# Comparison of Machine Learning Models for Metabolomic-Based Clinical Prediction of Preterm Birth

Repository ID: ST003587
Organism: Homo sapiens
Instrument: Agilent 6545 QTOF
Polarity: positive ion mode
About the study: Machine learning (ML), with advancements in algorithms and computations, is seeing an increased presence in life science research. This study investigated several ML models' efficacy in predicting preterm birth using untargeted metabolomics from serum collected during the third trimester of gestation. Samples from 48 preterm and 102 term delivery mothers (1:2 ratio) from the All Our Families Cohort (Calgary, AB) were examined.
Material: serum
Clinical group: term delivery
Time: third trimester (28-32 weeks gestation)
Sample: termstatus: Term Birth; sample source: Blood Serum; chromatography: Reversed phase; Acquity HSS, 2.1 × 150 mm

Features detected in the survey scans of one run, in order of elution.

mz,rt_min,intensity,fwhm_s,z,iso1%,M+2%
134.546,6.20,2.1e3,4,-,-,-
265.140,6.22,3.0e3,8,1,19,-
302.231,6.22,1.9e3,4,1,19,-
312.178,6.22,1.2e3,4,-,-,-
301.161,6.22,1.1e3,8,-,-,-
209.078,6.23,1.0e3,6,-,-,-
361.218,6.23,1.4e3,3,-,-,-
477.265,6.24,1.6e3,11,-,-,-
241.141,6.24,1.3e3,6,-,-,-
590.409,6.25,1.5e3,8,1,28,-
305.134,6.25,1.6e3,10,1,17,-
434.247,6.25,1.4e3,8,1,19,-
327.176,6.26,1.9e3,4,1,32,-
362.230,6.26,1.2e3,4,1,27,-
237.109,6.27,7.6e3,4,1,11,-
521.291,6.27,1.7e3,9,1,29,-
341.192,6.27,1.2e3,3,1,23,-
205.131,6.28,1.1e3,4,-,-,-
323.145,6.29,2.1e3,8,-,-,-
275.124,6.29,1.1e3,10,-,-,-
205.083,6.29,4.2e3,4,1,10,-
231.098,6.29,2.0e3,6,1,16,-
355.171,6.29,1.2e3,5,1,26,-
291.203,6.29,1.0e3,3,-,-,-
456.261,6.30,1.0e3,8,2,44,-
267.120,6.31,6.6e3,4,1,11,-
264.156,6.31,1.5e3,3,-,-,-
639.391,6.32,7.0e3,8,1,25,6
255.120,6.32,7.5e3,4,1,11,-
223.093,6.32,4.4e3,4,1,12,-
242.174,6.33,2.3e3,3,1,19,-
105.033,6.33,1.6e3,3,-,-,-
247.130,6.33,1.0e3,7,-,-,-
303.083,6.33,2.3e3,4,1,15,-
285.166,6.33,1.3e3,5,-,-,-
227.126,6.33,1.2e3,14,-,-,-
241.104,6.33,1.1e3,6,-,-,-
247.093,6.34,3.4e3,3,1,15,-
133.065,6.34,2.1e3,3,-,-,-
261.109,6.34,6.1e3,4,1,12,-
499.249,6.34,2.2e3,4,1,24,-
253.104,6.35,1.4e3,6,-,-,-
215.103,6.35,1.1e3,3,-,-,-
363.215,6.36,3.6e3,3,1,30,-
565.317,6.36,1.6e3,10,-,-,-
683.417,6.36,3.6e3,9,-,-,-
209.115,6.37,6.1e3,4,1,12,-
299.145,6.38,3.3e3,5,1,18,-
353.203,6.38,2.7e3,9,-,-,-
230.174,6.38,1.1e3,3,-,-,-
252.156,6.39,7.0e3,3,1,13,-
176.107,6.39,9.9e2,6,-,-,-
212.164,6.39,1.7e3,4,-,-,-
609.344,6.39,1.4e3,8,1,30,-
684.420,6.39,1.1e3,9,1,24,-
222.146,6.40,5.0e3,8,-,-,-
235.093,6.40,2.5e3,4,1,15,-
279.156,6.40,2.2e3,15,-,-,-
375.717,6.40,1.2e3,9,-,-,-
307.150,6.41,1.7e3,7,-,-,-
727.443,6.41,1.7e3,9,1,45,-
375.216,6.42,3.6e3,8,1,12,-
279.119,6.42,1.4e3,7,-,-,-
242.114,6.43,1.4e3,3,-,-,-
285.130,6.43,1.3e3,4,-,-,-
653.369,6.43,1.2e3,9,-,-,-
293.194,6.43,1.1e3,6,-,-,-
252.123,6.44,1.2e3,4,-,-,-
191.104,6.44,6.2e3,16,-,-,-
134.096,6.44,5.9e3,4,1,10,-
122.096,6.44,2.4e3,5,-,-,-
397.731,6.44,1.3e3,9,2,28,-
394.751,6.45,1.2e3,8,-,-,-
367.267,6.45,1.1e3,7,-,-,-
364.195,6.45,1.0e3,5,-,-,-
238.145,6.45,1.0e3,11,-,-,-
268.224,6.45,5.4e3,3,1,14,-
384.294,6.45,1.2e3,6,-,-,-
771.469,6.45,9.8e2,8,1,35,-
243.156,6.46,5.9e3,4,1,13,-
397.229,6.46,3.3e3,9,-,-,-
293.135,6.46,4.3e3,7,1,16,-
195.099,6.46,1.7e3,6,-,-,-
370.257,6.46,1.1e3,4,-,-,-
433.276,6.47,4.2e3,8,-,-,-
329.156,6.47,1.4e3,7,-,-,-
309.130,6.48,3.1e3,4,1,13,-
250.141,6.48,3.2e3,4,-,-,-
265.104,6.48,1.3e3,8,1,23,-
202.216,6.48,1.3e3,3,-,-,-
340.208,6.49,3.8e3,4,1,19,-
341.192,6.49,1.0e3,5,-,-,-
419.242,6.49,2.8e3,9,2,42,-
241.104,6.49,1.4e3,4,-,-,-
416.764,6.49,1.3e3,9,2,43,-
367.135,6.50,6.4e3,3,1,15,-
314.231,6.50,1.5e3,6,1,29,-
216.195,6.52,1.1e3,4,-,-,-
339.176,6.52,2.5e3,8,1,24,-
441.255,6.52,2.3e3,8,-,-,-
214.143,6.52,2.3e3,4,1,12,-
219.174,6.53,3.3e3,4,1,18,-
290.268,6.53,1.4e3,4,-,-,-
302.031,6.53,1.1e3,3,-,-,-
477.302,6.54,6.5e3,9,1,19,-
438.777,6.54,1.2e3,7,2,41,-
463.268,6.55,1.9e3,8,-,-,-
219.097,6.55,1.3e3,5,-,-,-
522.331,6.56,1.8e3,9,-,-,-
235.093,6.57,2.9e3,4,-,-,-
178.099,6.57,2.9e3,3,-,-,-
262.237,6.57,2.4e3,3,1,15,-
237.145,6.57,4.7e3,9,-,-,-
441.757,6.57,1.0e3,7,-,-,-
121.089,6.58,5.5e3,4,-,-,-
370.257,6.58,5.3e3,3,1,17,-
122.096,6.58,2.5e3,6,-,-,-
146.546,6.58,1.0e3,4,-,-,-
404.220,6.58,1.0e3,8,2,35,-
205.122,6.59,5.0e3,4,1,15,-
260.221,6.59,1.6e3,3,-,-,-
516.372,6.59,1.1e3,10,1,31,-
414.283,6.59,1.0e3,4,-,-,-
278.137,6.59,1.2e3,4,-,-,-
277.176,6.60,1.5e3,3,-,-,-
216.099,6.60,1.1e3,4,-,-,-
267.120,6.60,5.8e3,5,1,12,-
236.161,6.60,1.1e3,4,-,-,-
295.150,6.61,6.6e3,4,1,11,-
566.357,6.61,2.1e3,9,-,-,-
263.124,6.61,4.1e3,7,-,-,-
387.233,6.61,1.5e3,7,1,22,-
243.158,6.62,5.2e3,3,1,12,-
305.133,6.62,2.8e3,4,1,13,-
171.138,6.62,2.6e3,4,-,-,-
560.398,6.62,1.5e3,8,1,30,-
261.169,6.62,5.4e3,3,1,14,-
287.182,6.62,3.3e3,8,1,19,-
170.575,6.62,2.4e3,3,2,18,-
485.281,6.62,1.3e3,7,-,-,-
150.062,6.62,1.1e3,3,-,-,-
426.231,6.62,9.7e2,8,2,42,-
331.208,6.64,4.6e3,6,1,15,-
214.143,6.64,3.0e3,4,1,14,-
352.172,6.65,2.5e3,3,-,-,-
278.172,6.66,2.2e3,4,-,-,-
269.114,6.66,1.9e3,4,1,19,-
176.107,6.66,1.8e3,4,-,-,-
256.190,6.66,1.7e3,4,1,19,-
281.135,6.66,1.8e3,6,-,-,-
604.424,6.66,1.2e3,9,-,-,-
241.176,6.68,1.5e3,3,-,-,-
311.145,6.68,1.3e3,8,-,-,-
294.195,6.68,1.2e3,4,-,-,-
366.222,6.69,1.2e3,4,-,-,-
257.135,6.69,1.1e3,6,-,-,-
653.407,6.69,7.4e3,9,1,27,-
247.130,6.69,1.7e3,10,-,-,-
183.101,6.70,2.3e3,13,1,15,-
313.161,6.71,4.0e3,5,1,13,-
285.166,6.71,1.6e3,9,1,20,-
252.120,6.71,1.5e3,4,-,-,-
648.450,6.71,1.2e3,9,-,-,-
375.234,6.72,4.0e3,5,1,19,-
248.129,6.72,1.0e3,5,-,-,-
271.114,6.72,2.3e3,6,1,14,-
101.950,6.72,1.1e3,48,-,-,-
697.432,6.73,4.3e3,8,-,-,-
360.211,6.74,3.6e3,9,2,31,-
238.141,6.74,2.0e3,4,-,-,-
207.098,6.75,2.4e3,5,-,-,-
698.435,6.75,1.4e3,9,-,-,-
347.158,6.75,1.0e3,4,-,-,-
382.725,6.75,1.6e3,9,2,42,-
301.161,6.76,1.9e3,6,-,-,-
269.171,6.76,1.3e3,4,-,-,-
297.130,6.77,3.7e3,4,1,14,-
741.458,6.77,2.1e3,9,1,40,-
208.132,6.77,1.5e3,6,-,-,-
406.218,6.77,1.4e3,9,-,-,-
340.210,6.77,1.4e3,4,-,-,-
379.746,6.77,1.3e3,7,2,49,-
382.224,6.78,5.0e3,9,-,-,-
237.145,6.78,3.5e3,5,-,-,-
261.108,6.78,2.9e3,4,1,12,-
401.759,6.78,1.4e3,10,2,49,-
237.109,6.78,3.0e3,9,-,-,-
334.236,6.78,1.5e3,3,1,27,-
332.242,6.78,1.0e3,3,-,-,-
419.259,6.79,2.2e3,7,1,24,-
158.153,6.79,1.5e3,5,-,-,-
227.125,6.79,1.4e3,3,-,-,-
323.182,6.79,1.4e3,6,-,-,-
579.333,6.79,1.1e3,10,-,-,-
112.059,6.80,1.4e3,3,-,-,-
785.484,6.80,1.2e3,9,1,37,-
404.237,6.80,4.4e3,9,2,42,-
423.197,6.80,2.5e3,4,1,28,-
329.192,6.80,1.7e3,8,-,-,-
142.122,6.80,1.3e3,4,-,-,-
399.197,6.81,2.4e3,3,1,22,-
123.080,6.81,1.6e3,19,-,-,-
267.120,6.81,6.0e3,3,1,12,-
426.250,6.82,3.8e3,9,2,48,-
249.145,6.82,3.4e3,5,1,16,-
178.123,6.82,1.3e3,4,-,-,-
623.359,6.82,1.1e3,9,1,33,-
210.147,6.82,1.1e3,4,-,-,-
370.258,6.82,7.8e3,3,1,17,-
217.081,6.82,2.5e3,4,1,12,-
126.548,6.82,2.4e3,4,-,-,-
345.187,6.82,1.4e3,5,-,-,-
231.098,6.82,1.4e3,5,-,-,-
277.104,6.83,3.2e3,3,1,13,-
234.109,6.83,1.3e3,4,-,-,-
294.168,6.83,1.0e3,4,-,-,-
448.263,6.84,3.6e3,8,1,15,-
423.772,6.84,1.7e3,8,2,49,-
292.189,6.84,1.6e3,6,-,-,-
155.106,6.84,1.6e3,5,-,-,-
339.176,6.84,1.4e3,14,-,-,-
212.127,6.84,1.0e3,4,-,-,-
247.154,6.84,1.0e3,3,-,-,-
205.120,6.84,9.9e2,6,-,-,-
271.190,6.85,1.9e3,3,1,18,-
463.285,6.85,1.2e3,7,-,-,-
164.077,6.85,1.1e3,3,-,-,-
223.112,6.85,1.0e3,5,-,-,-
219.174,6.85,1.3e3,4,-,-,-
445.785,6.86,1.5e3,8,2,47,-
667.385,6.86,1.1e3,10,1,30,-
289.200,6.86,1.0e3,3,-,-,-
448.764,6.86,1.4e3,9,-,-,-
277.140,6.87,3.0e3,7,1,20,-
467.798,6.88,1.2e3,9,-,-,-
327.177,6.88,5.7e3,5,1,20,-
470.276,6.89,2.8e3,9,2,42,-
492.289,6.89,2.1e3,9,2,44,-
389.213,6.89,1.9e3,8,1,17,-
242.175,6.89,5.2e3,3,1,13,-
337.124,6.89,4.2e3,3,1,16,-
373.218,6.89,9.7e2,7,-,-,-
369.141,6.90,3.1e3,4,1,23,-
263.161,6.90,2.9e3,5,-,-,-
473.234,6.91,1.1e3,4,-,-,-
230.174,6.91,3.8e3,5,1,13,-
301.197,6.91,2.6e3,7,1,18,-
238.144,6.91,2.3e3,4,-,-,-
325.161,6.91,1.2e3,11,-,-,-
137.096,6.91,1.1e3,10,-,-,-
195.138,6.92,6.0e3,6,1,14,-
287.080,6.92,2.4e3,4,1,11,-
208.103,6.92,1.5e3,3,-,-,-
411.227,6.92,1.2e3,10,-,-,-
157.123,6.92,6.2e3,4,1,11,-
307.150,6.92,1.9e3,8,1,21,-
219.097,6.92,1.6e3,5,-,-,-
355.171,6.92,1.5e3,4,1,21,-
465.176,6.92,1.4e3,3,1,23,-
458.158,6.92,1.4e3,3,-,-,-
199.098,6.92,9.6e2,3,-,-,-
125.096,6.93,6.5e3,4,1,8,-
471.192,6.93,3.2e3,3,1,19,-
282.100,6.93,3.1e3,4,-,-,-
153.091,6.93,3.0e3,4,1,14,-
112.036,6.93,2.7e3,5,-,-,-
135.080,6.93,2.6e3,4,1,10,-
271.151,6.93,2.0e3,5,-,-,-
298.073,6.93,2.0e3,4,1,17,39
514.302,6.93,1.4e3,8,-,-,-
132.549,6.93,5.0e3,4,-,-,-
203.127,6.93,3.8e3,3,1,13,-
212.020,6.93,2.6e3,4,-,-,-
142.056,6.93,2.4e3,5,-,-,-
107.086,6.93,2.3e3,4,-,-,-
288.154,6.93,2.2e3,3,-,-,-
302.044,6.93,2.1e3,4,1,18,-
490.274,6.93,1.8e3,2,1,27,-
194.119,6.93,1.3e3,10,-,-,-
459.166,6.93,1.0e3,2,-,-,-
198.185,6.94,1.8e3,3,-,-,-
91.054,6.94,1.2e3,4,-,-,-
209.117,6.94,3.1e3,4,1,14,-
223.095,6.94,3.0e3,3,1,19,-
439.192,6.94,1.1e3,4,-,-,-
241.119,6.95,2.8e3,4,1,18,-
536.315,6.95,1.1e3,9,2,70,-
251.161,6.96,3.9e3,12,-,-,-
328.247,6.96,9.9e2,4,-,-,-
423.197,6.96,2.8e3,4,-,-,-
433.239,6.96,1.4e3,8,2,32,-
279.038,6.97,2.8e3,3,1,14,-
316.247,6.97,2.8e3,3,1,20,-
163.039,6.97,2.0e3,4,-,-,-
158.153,6.97,1.7e3,4,-,-,-
355.208,6.97,1.4e3,3,1,24,-
217.046,6.97,1.3e3,4,-,-,-
277.132,6.98,1.6e3,3,-,-,-
331.207,6.98,1.0e3,5,-,-,-
193.120,6.98,5.9e3,7,-,-,-
249.109,6.98,1.4e3,10,-,-,-
252.159,6.98,1.3e3,6,-,-,-
263.134,6.99,2.3e3,3,-,-,-
161.552,6.99,9.8e2,3,-,-,-
337.161,7.00,3.3e3,8,1,18,-
128.951,7.00,2.0e3,92,-,-,-
169.086,7.00,1.2e3,14,-,-,-
477.266,7.00,1.0e3,8,2,40,-
367.171,7.01,1.7e3,14,-,-,-
295.114,7.02,6.9e3,4,1,13,-
237.109,7.02,2.4e3,5,1,16,-
186.956,7.03,1.1e3,75,-,-,-
209.151,7.03,1.2e3,6,-,-,-
186.148,7.04,2.8e3,4,1,14,-
175.075,7.04,1.8e3,8,-,-,-
173.165,7.05,1.8e3,3,-,-,-
483.254,7.05,1.0e3,4,1,26,-
233.114,7.06,3.9e3,4,1,13,-
265.140,7.06,2.5e3,17,-,-,-
535.343,7.06,3.0e3,8,-,-,-
337.197,7.06,1.3e3,4,-,-,-
491.317,7.07,1.8e3,9,1,23,-
119.085,7.07,1.1e3,5,-,-,-
236.161,7.08,7.2e3,8,1,12,-
421.182,7.08,4.9e3,3,1,19,-
292.152,7.08,3.3e3,4,-,-,-
223.130,7.08,2.0e3,6,-,-,-
235.027,7.08,1.1e3,4,-,-,-
221.114,7.09,2.7e3,5,1,13,-
189.022,7.09,1.7e3,4,-,-,-
230.048,7.09,1.5e3,4,-,-,-
326.195,7.09,1.5e3,4,1,26,-
133.065,7.09,1.4e3,5,-,-,-
214.180,7.09,1.0e3,8,-,-,-
279.156,7.09,7.3e3,4,1,14,-
623.396,7.09,5.0e3,9,-,-,-
579.369,7.09,4.3e3,9,-,-,-
191.163,7.09,1.3e3,4,-,-,-
291.119,7.09,1.1e3,5,-,-,-
90.507,7.10,3.3e3,64,-,-,-
253.104,7.10,2.5e3,4,1,15,-
315.177,7.11,4.8e3,4,1,16,-
580.372,7.11,1.2e3,10,-,-,-
285.130,7.11,9.8e2,5,-,-,-
667.422,7.12,5.2e3,9,-,-,-
291.156,7.12,2.1e3,6,-,-,-
624.399,7.12,1.3e3,10,1,21,-
327.176,7.12,1.4e3,5,1,27,-
389.733,7.13,1.7e3,10,-,-,-
153.127,7.13,1.2e3,3,-,-,-
668.425,7.14,1.5e3,9,-,-,-
367.218,7.14,3.2e3,9,2,37,-
408.767,7.14,1.6e3,10,-,-,-
389.232,7.15,4.3e3,7,1,11,-
711.448,7.15,3.7e3,9,-,-,-
269.136,7.15,1.5e3,6,-,-,-
386.754,7.15,1.2e3,9,-,-,-
755.474,7.15,2.4e3,9,-,-,-
145.065,7.15,1.6e3,4,-,-,-
411.244,7.16,4.6e3,9,2,45,-
270.205,7.16,3.7e3,3,1,16,-
209.114,7.16,2.5e3,5,1,12,-
292.187,7.17,5.0e3,3,1,15,-
117.069,7.17,1.3e3,4,-,-,-
205.120,7.17,1.1e3,5,-,-,-
537.301,7.17,1.1e3,4,1,34,-
712.451,7.17,1.1e3,9,-,-,-
407.202,7.17,2.6e3,8,1,27,-
583.307,7.17,1.5e3,4,1,28,-
799.500,7.17,1.5e3,9,1,37,-
286.957,7.17,9.9e2,3,-,-,-
292.210,7.18,3.6e3,4,-,-,-
376.126,7.18,9.9e2,5,-,-,-
125.096,7.18,3.3e3,4,-,-,-
320.182,7.18,2.7e3,4,-,-,-
185.569,7.18,1.6e3,4,-,-,-
227.059,7.19,7.5e3,4,1,9,-
239.163,7.19,6.3e3,3,1,15,-
455.271,7.19,4.4e3,10,-,-,-
171.102,7.19,4.4e3,4,1,8,-
359.136,7.19,4.3e3,4,1,15,-
615.307,7.19,3.3e3,2,1,22,-
329.102,7.19,2.6e3,4,1,15,45
328.095,7.19,2.4e3,4,-,-,-
221.153,7.19,2.3e3,4,1,17,-
889.484,7.19,2.2e3,2,1,36,-
602.272,7.19,1.9e3,2,-,-,-
609.291,7.19,1.8e3,3,1,27,-
209.048,7.19,1.2e3,4,-,-,-
369.122,7.19,1.1e3,4,-,-,-
843.526,7.19,1.0e3,9,-,-,-
444.279,7.19,9.7e2,8,2,59,-
300.197,7.19,9.7e2,3,-,-,-
301.197,7.19,6.7e3,9,-,-,-
382.143,7.19,2.2e3,5,-,-,-
603.279,7.19,1.6e3,3,1,31,48
169.594,7.19,1.2e3,4,2,35,-
107.085,7.19,1.1e3,4,-,-,-
158.153,7.20,2.3e3,4,-,-,-
477.785,7.20,1.7e3,8,-,-,-
